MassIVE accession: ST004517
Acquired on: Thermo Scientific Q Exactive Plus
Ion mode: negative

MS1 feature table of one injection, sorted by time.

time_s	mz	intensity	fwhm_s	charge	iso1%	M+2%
50	324.0935	3.0e5	8	-	-	-
50	442.1568	2.9e5	5	-	-	-
50	223.0821	2.9e5	3	-	-	-
50	229.0468	2.7e5	8	-	-	-
50	165.0767	2.6e5	5	-	-	-
50	365.1201	2.6e5	5	-	-	-
50	360.1416	2.4e5	6	-	-	-
50	309.0830	2.3e5	3	-	-	-
50	240.0184	2.3e5	6	-	-	-
51	224.0235	9.4e5	3	-	-	-
51	160.0615	9.4e5	6	-	-	-
51	204.0877	9.0e5	4	-	-	-
51	180.0337	8.6e5	4	-	-	-
51	273.1092	8.3e5	3	-	-	-
51	231.0986	7.2e5	3	-	-	-
51	223.0283	7.0e5	2	-	-	-
51	154.0510	6.9e5	3	-	-	-
51	181.0703	6.7e5	4	-	-	-
51	114.0559	6.6e5	3	-	-	-
51	245.0778	6.5e5	3	-	-	-
51	349.0711	6.4e5	3	-	-	-
51	659.2039	5.8e5	2	-	-	-
51	264.1088	5.8e5	5	-	-	-
51	155.0462	5.8e5	5	-	-	-
51	240.0550	5.8e5	5	-	-	-
51	230.0669	5.6e5	4	-	-	-
51	111.0086	5.3e5	4	-	-	-
51	280.1037	5.2e5	4	-	-	-
51	332.1464	5.0e5	8	-	-	-
51	299.0986	4.8e5	5	-	-	-
51	333.0757	4.5e5	2	-	-	-
51	158.0459	4.3e5	8	-	-	-
51	232.0826	4.0e5	4	-	-	-
51	250.0571	3.8e5	5	-	-	-
51	279.0720	3.7e5	3	-	-	-
51	213.1246	3.3e5	8	-	-	-
51	346.1251	3.3e5	4	-	-	-
51	257.0779	3.2e5	3	-	-	-
51	138.0560	3.2e5	3	-	-	-
51	289.1040	3.2e5	5	-	-	-
